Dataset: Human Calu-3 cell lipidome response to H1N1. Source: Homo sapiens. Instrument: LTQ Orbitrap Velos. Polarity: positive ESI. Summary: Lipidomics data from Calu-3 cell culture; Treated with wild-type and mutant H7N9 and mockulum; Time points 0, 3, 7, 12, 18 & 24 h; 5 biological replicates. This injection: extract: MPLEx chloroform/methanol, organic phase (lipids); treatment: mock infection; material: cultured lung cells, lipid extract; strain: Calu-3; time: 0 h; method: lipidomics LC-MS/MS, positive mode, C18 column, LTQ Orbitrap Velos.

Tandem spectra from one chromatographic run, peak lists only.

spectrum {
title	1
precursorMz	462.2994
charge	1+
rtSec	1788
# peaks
m/z:178.0274; intensity:100 / m/z:162.0087; intensity:93 / m/z:179.0350; intensity:57 / m/z:137.0009; intensity:39
m/z:163.0039; intensity:25 / m/z:138.9928; intensity:14 / m/z:120.9820; intensity:10 / m/z:121.9776; intensity:3
m/z:179.9953; intensity:2
}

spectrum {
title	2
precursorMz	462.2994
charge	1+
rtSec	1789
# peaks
m/z:177.9265; intensity:100 / m/z:161.9188; intensity:32 / m/z:136.9104; intensity:18 / m/z:179.0566; intensity:9
m/z:162.9744; intensity:4 / m/z:444.3662; intensity:2
}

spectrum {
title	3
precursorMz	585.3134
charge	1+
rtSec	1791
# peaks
m/z:567.3897; intensity:100 / m/z:461.4905; intensity:26 / m/z:566.7023; intensity:25 / m/z:525.3163; intensity:23
m/z:568.3452; intensity:22 / m/z:300.9795; intensity:17 / m/z:527.3663; intensity:16 / m/z:371.2371; intensity:16
m/z:526.4805; intensity:14 / m/z:576.6898; intensity:14
}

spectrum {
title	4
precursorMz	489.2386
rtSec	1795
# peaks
m/z:487.2738; intensity:100 / m/z:486.2702; intensity:22 / m/z:471.3607; intensity:9 / m/z:485.3734; intensity:6
m/z:470.3398; intensity:6 / m/z:263.2320; intensity:4 / m/z:377.1666; intensity:3 / m/z:458.3202; intensity:3
m/z:369.2014; intensity:3 / m/z:472.3820; intensity:2
}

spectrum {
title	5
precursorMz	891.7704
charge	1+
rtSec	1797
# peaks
m/z:873.5704; intensity:100 / m/z:607.4579; intensity:73 / m/z:874.5260; intensity:73 / m/z:832.7219; intensity:49
m/z:804.4829; intensity:33 / m/z:491.3911; intensity:32 / m/z:715.4695; intensity:27 / m/z:833.6887; intensity:24
m/z:489.3273; intensity:21 / m/z:859.3604; intensity:20
}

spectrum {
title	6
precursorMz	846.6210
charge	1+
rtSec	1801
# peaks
m/z:661.6511; intensity:100 / m/z:828.5438; intensity:33 / m/z:787.6567; intensity:23 / m/z:659.9255; intensity:6
m/z:786.4877; intensity:5 / m/z:518.2487; intensity:5 / m/z:184.0202; intensity:4 / m/z:759.6228; intensity:4
m/z:748.5616; intensity:4 / m/z:811.6173; intensity:3
}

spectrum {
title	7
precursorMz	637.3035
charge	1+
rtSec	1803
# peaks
m/z:581.2426; intensity:100 / m/z:525.1799; intensity:40 / m/z:393.0862; intensity:17 / m/z:637.3049; intensity:16
m/z:337.0236; intensity:7 / m/z:469.1174; intensity:4 / m/z:184.0732; intensity:3
}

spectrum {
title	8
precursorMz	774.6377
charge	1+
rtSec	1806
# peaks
m/z:184.0210; intensity:100 / m/z:756.6331; intensity:12 / m/z:757.5205; intensity:5 / m/z:742.4165; intensity:3
m/z:715.1884; intensity:3 / m/z:676.6711; intensity:3 / m/z:652.5542; intensity:3 / m/z:508.2485; intensity:2
m/z:730.3313; intensity:2 / m/z:490.4662; intensity:2
}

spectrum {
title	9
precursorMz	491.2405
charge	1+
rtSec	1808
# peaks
m/z:224.9787; intensity:100 / m/z:488.2114; intensity:8 / m/z:208.9838; intensity:5 / m/z:223.9780; intensity:5
m/z:207.9755; intensity:4 / m/z:491.2393; intensity:4 / m/z:489.2234; intensity:3
}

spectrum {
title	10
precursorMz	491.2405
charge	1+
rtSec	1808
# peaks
m/z:489.2295; intensity:100 / m/z:487.2367; intensity:25 / m/z:488.3805; intensity:7 / m/z:474.3453; intensity:5
m/z:473.3760; intensity:2
}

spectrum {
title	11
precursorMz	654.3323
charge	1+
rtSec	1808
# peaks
m/z:371.1806; intensity:100 / m/z:186.9613; intensity:19 / m/z:370.1858; intensity:8 / m/z:200.9769; intensity:6
m/z:229.0091; intensity:6 / m/z:369.1889; intensity:5 / m/z:184.9639; intensity:4 / m/z:257.0389; intensity:4
m/z:283.2647; intensity:3 / m/z:243.0254; intensity:3
}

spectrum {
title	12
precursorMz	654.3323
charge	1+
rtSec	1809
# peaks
m/z:371.2390; intensity:100 / m/z:636.4529; intensity:87 / m/z:598.2825; intensity:57 / m/z:595.3351; intensity:51
m/z:398.1697; intensity:48 / m/z:645.9336; intensity:46 / m/z:397.2154; intensity:38 / m/z:474.7121; intensity:34
m/z:465.4489; intensity:32 / m/z:512.6710; intensity:29
}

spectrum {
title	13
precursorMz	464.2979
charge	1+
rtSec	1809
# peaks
m/z:180.0255; intensity:100 / m/z:164.0068; intensity:93 / m/z:181.0333; intensity:54 / m/z:138.9990; intensity:40
m/z:165.0020; intensity:26 / m/z:140.9909; intensity:14 / m/z:122.9801; intensity:10 / m/z:178.0273; intensity:6
m/z:162.0086; intensity:4 / m/z:137.0009; intensity:3
}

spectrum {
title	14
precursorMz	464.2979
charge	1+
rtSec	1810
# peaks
m/z:179.9691; intensity:100 / m/z:163.9468; intensity:32 / m/z:422.1961; intensity:22 / m/z:138.9254; intensity:14
m/z:181.0040; intensity:11 / m/z:446.3442; intensity:11 / m/z:447.3358; intensity:8 / m/z:178.9427; intensity:7
m/z:178.0624; intensity:6 / m/z:421.0834; intensity:5
}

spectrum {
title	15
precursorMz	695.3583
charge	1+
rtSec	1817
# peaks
m/z:184.0729; intensity:100 / m/z:329.2412; intensity:21 / m/z:185.0765; intensity:16 / m/z:146.9819; intensity:8
m/z:396.1722; intensity:7 / m/z:690.0189; intensity:6 / m/z:186.0768; intensity:6 / m/z:571.4731; intensity:6
m/z:571.8062; intensity:6 / m/z:330.2445; intensity:5
}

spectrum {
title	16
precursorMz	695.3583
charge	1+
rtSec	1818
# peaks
m/z:663.3224; intensity:100 / m/z:677.3743; intensity:86 / m/z:506.4406; intensity:47 / m/z:329.3837; intensity:32
m/z:639.2503; intensity:29 / m/z:635.4481; intensity:25 / m/z:505.4420; intensity:24 / m/z:309.2717; intensity:23
m/z:483.8784; intensity:22 / m/z:678.4287; intensity:21
}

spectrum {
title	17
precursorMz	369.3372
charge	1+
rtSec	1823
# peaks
m/z:327.0847; intensity:100 / m/z:85.0742; intensity:71 / m/z:267.2659; intensity:68 / m/z:351.3449; intensity:48
m/z:285.2413; intensity:44 / m/z:243.1300; intensity:23 / m/z:281.0595; intensity:20 / m/z:147.0816; intensity:16
m/z:233.1531; intensity:15 / m/z:339.3138; intensity:15
}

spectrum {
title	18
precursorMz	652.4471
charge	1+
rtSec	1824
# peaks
m/z:369.2068; intensity:100 / m/z:635.3693; intensity:41 / m/z:226.9695; intensity:32 / m/z:255.0167; intensity:17
m/z:240.8263; intensity:16 / m/z:269.0483; intensity:15 / m/z:368.1883; intensity:13 / m/z:297.0278; intensity:10
m/z:594.3644; intensity:10 / m/z:325.0827; intensity:9
}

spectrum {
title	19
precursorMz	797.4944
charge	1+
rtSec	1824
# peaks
m/z:184.0729; intensity:100 / m/z:797.4988; intensity:44 / m/z:146.9818; intensity:16 / m/z:738.5488; intensity:12
m/z:185.0762; intensity:11 / m/z:592.5720; intensity:11 / m/z:164.9200; intensity:10 / m/z:491.2476; intensity:5
m/z:470.5137; intensity:4 / m/z:614.4886; intensity:4
}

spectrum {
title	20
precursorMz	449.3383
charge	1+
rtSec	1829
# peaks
m/z:431.2959; intensity:100 / m/z:393.2019; intensity:46 / m/z:389.2232; intensity:35 / m/z:432.3345; intensity:30
m/z:407.3637; intensity:20 / m/z:408.2105; intensity:20 / m/z:391.4788; intensity:15 / m/z:156.1649; intensity:14
m/z:220.1434; intensity:12 / m/z:405.3527; intensity:11
}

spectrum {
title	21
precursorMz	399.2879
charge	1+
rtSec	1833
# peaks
m/z:299.1290; intensity:100 / m/z:279.1995; intensity:97 / m/z:381.3399; intensity:14 / m/z:142.9465; intensity:14
m/z:199.0360; intensity:10 / m/z:255.1282; intensity:10 / m/z:339.2273; intensity:5 / m/z:325.1906; intensity:3
m/z:353.3121; intensity:3 / m/z:299.9838; intensity:3
}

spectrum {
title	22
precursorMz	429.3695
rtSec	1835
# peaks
m/z:98.9842; intensity:100 / m/z:208.9528; intensity:56 / m/z:370.9631; intensity:17 / m/z:359.0277; intensity:12
m/z:318.9215; intensity:12 / m/z:341.0174; intensity:9 / m/z:371.9579; intensity:8 / m/z:361.9619; intensity:6
m/z:149.0455; intensity:2
}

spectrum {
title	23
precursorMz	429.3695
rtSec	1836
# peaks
m/z:318.8842; intensity:100 / m/z:371.0112; intensity:11 / m/z:208.9626; intensity:10 / m/z:401.9693; intensity:10
m/z:341.0110; intensity:9 / m/z:297.2309; intensity:9 / m/z:174.1620; intensity:3 / m/z:411.2544; intensity:2
}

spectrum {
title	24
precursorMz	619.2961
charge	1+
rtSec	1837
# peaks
m/z:589.3222; intensity:100 / m/z:563.2408; intensity:67 / m/z:417.2092; intensity:10 / m/z:507.2798; intensity:10
m/z:361.1965; intensity:7 / m/z:473.2923; intensity:5 / m/z:533.1475; intensity:4
}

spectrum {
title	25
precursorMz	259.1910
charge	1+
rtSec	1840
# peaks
m/z:241.2252; intensity:100 / m/z:147.0469; intensity:69 / m/z:199.1490; intensity:46 / m/z:242.3045; intensity:15
m/z:159.1852; intensity:14 / m/z:200.1573; intensity:13 / m/z:187.1111; intensity:8 / m/z:215.0376; intensity:7
m/z:198.1639; intensity:7 / m/z:216.0968; intensity:7
}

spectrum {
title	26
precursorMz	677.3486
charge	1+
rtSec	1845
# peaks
m/z:659.5018; intensity:100 / m/z:592.3044; intensity:79 / m/z:617.3174; intensity:74 / m/z:531.4648; intensity:51
m/z:619.2725; intensity:45 / m/z:660.3058; intensity:42 / m/z:557.4415; intensity:35 / m/z:495.4468; intensity:27
m/z:603.0641; intensity:26 / m/z:633.1377; intensity:25
}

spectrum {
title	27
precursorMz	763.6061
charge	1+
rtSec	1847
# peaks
m/z:184.0729; intensity:100 / m/z:665.4571; intensity:41 / m/z:185.0768; intensity:26 / m/z:186.0775; intensity:10
m/z:325.1580; intensity:6 / m/z:300.1356; intensity:6 / m/z:328.0882; intensity:6 / m/z:218.2186; intensity:4
m/z:269.8363; intensity:4 / m/z:258.1000; intensity:4
}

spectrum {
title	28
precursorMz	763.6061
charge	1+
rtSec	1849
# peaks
m/z:393.2382; intensity:100 / m/z:578.5340; intensity:33 / m/z:665.5186; intensity:20 / m/z:745.5344; intensity:9
m/z:746.5438; intensity:5 / m/z:703.3931; intensity:5 / m/z:546.3666; intensity:5 / m/z:184.0413; intensity:5
m/z:678.4597; intensity:4 / m/z:577.7419; intensity:4
}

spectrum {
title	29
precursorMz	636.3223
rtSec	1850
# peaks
m/z:618.2618; intensity:100 / m/z:619.3568; intensity:87 / m/z:516.4258; intensity:67 / m/z:551.1737; intensity:54
m/z:538.3654; intensity:43 / m/z:576.0543; intensity:41 / m/z:464.2920; intensity:32 / m/z:330.2467; intensity:31
m/z:627.8081; intensity:31 / m/z:184.0880; intensity:30
}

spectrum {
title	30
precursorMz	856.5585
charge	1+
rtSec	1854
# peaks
m/z:769.5785; intensity:100 / m/z:184.0206; intensity:47 / m/z:839.4882; intensity:45 / m/z:638.4177; intensity:33
m/z:771.5240; intensity:27 / m/z:796.6476; intensity:19 / m/z:838.7417; intensity:17 / m/z:572.1442; intensity:16
m/z:776.5870; intensity:16 / m/z:758.5514; intensity:14
}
